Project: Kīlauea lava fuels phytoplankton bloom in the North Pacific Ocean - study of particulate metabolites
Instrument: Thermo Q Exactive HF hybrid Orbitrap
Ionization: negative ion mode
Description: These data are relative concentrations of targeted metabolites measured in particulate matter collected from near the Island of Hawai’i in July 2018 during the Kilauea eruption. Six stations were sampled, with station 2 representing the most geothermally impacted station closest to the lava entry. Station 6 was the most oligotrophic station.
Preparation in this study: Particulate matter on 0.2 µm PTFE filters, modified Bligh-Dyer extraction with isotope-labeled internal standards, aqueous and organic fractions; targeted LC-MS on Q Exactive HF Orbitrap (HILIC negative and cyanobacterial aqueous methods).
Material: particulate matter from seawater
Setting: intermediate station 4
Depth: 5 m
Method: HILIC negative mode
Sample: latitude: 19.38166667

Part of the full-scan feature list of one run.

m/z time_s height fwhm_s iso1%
195.9756 656 6.8e5 11 -
286.9122 656 6.7e5 6 -
193.9786 656 4.9e5 11 -
256.7672 656 3.7e5 7 -
144.8687 657 6.1e6 29 -
146.8658 657 6.0e6 27 -
70.9449 657 2.2e6 15 -
148.8629 657 2.0e6 27 -
128.8911 658 1.6e8 13 13
132.8853 658 7.4e7 12 9
136.8798 658 8.5e5 13 -
92.9269 659 5.6e5 6 -
224.8118 660 3.9e6 8 22
222.8147 660 1.7e6 8 -
228.8061 660 1.4e6 7 17
126.9026 660 9.9e5 5 -
188.8793 660 5.3e5 4 -
320.7322 660 5.0e5 3 -
223.8155 660 4.9e5 7 -
318.7350 660 4.6e5 3 36
322.7294 660 4.1e5 3 20
110.9249 661 3.3e6 5 13
96.9686 661 3.1e6 28 -
61.9871 661 1.0e6 29 -
114.9193 661 6.2e5 5 6
206.8456 661 4.5e5 3 -
168.9158 661 4.5e5 5 -
174.8386 661 4.3e5 3 -
132.8669 662 2.4e6 9 -
134.8641 662 1.8e6 8 -
98.9657 662 1.4e6 32 -
134.8936 662 1.1e6 5 -
136.8622 662 7.0e5 8 -
169.8332 662 5.5e5 5 -
108.9363 662 5.3e5 22 -
167.8359 662 4.4e5 5 -
248.9733 663 2.4e7 210 -
92.9588 663 1.7e6 27 13
80.9156 664 3.1e6 106 -
78.9177 664 2.9e6 65 -
150.9496 664 4.4e5 30 -
115.0026 665 9.2e5 9 7
71.0126 665 4.3e5 8 -
124.0063 666 4.0e6 10 2
94.9559 666 6.7e5 27 -
128.0315 668 8.4e5 11 -
61.9871 671 1.3e6 11 -
123.9010 677 6.9e5 21 -
60.9829 677 3.9e5 6 -
106.0399 682 5.5e5 7 -
145.0609 688 6.0e5 10 -
123.9010 689 7.6e5 22 -
191.0556 689 7.4e5 9 7
129.0183 691 3.9e5 10 -
60.9830 693 4.6e5 23 -
267.0724 693 6.5e6 10 8
61.9871 693 1.4e6 183 -
166.0536 694 5.8e5 201 -
433.0758 696 4.8e5 9 -
435.0739 696 4.4e5 8 -
172.9572 696 4.2e5 35 -
353.1496 697 4.0e6 10 -
389.1264 697 2.2e6 8 -
132.8668 697 8.4e5 68 -
391.1231 697 6.2e5 9 -
178.0364 697 5.8e5 9 -
287.1252 697 5.7e5 10 -
208.9343 697 4.8e5 21 -
341.1093 697 3.9e5 10 -
94.9794 699 6.0e6 97 -
219.0508 699 1.2e6 8 10
331.1151 699 8.7e5 10 19
352.1463 699 5.4e5 10 -
76.9688 701 1.2e6 76 -
106.0399 707 1.6e6 5 -
107.0352 707 5.4e5 8 -
165.0186 708 1.2e6 8 7
71.0126 717 8.2e5 10 -
115.0026 718 2.0e6 9 7
132.9833 718 1.1e6 45 -
165.0186 723 1.5e6 10 9
106.0400 723 4.2e5 5 -
121.0285 724 6.3e5 12 -
346.0561 728 4.0e5 12 -
351.0414 729 2.3e6 12 11
106.0400 729 7.3e5 4 -
61.0010 737 4.0e5 13 -
78.9177 738 1.9e6 27 -
146.0449 740 8.5e6 7 5
128.0342 740 1.3e6 7 6
102.0549 740 1.1e6 7 -
186.0252 740 8.4e5 7 10
60.9826 740 4.1e5 6 -
194.9963 741 4.2e5 9 -
317.0550 742 3.0e6 7 11
123.9010 742 7.9e5 39 -
106.0399 744 5.8e5 10 -
353.1495 748 3.8e6 11 -
352.1462 748 4.9e5 10 -
389.1263 749 9.4e5 9 -
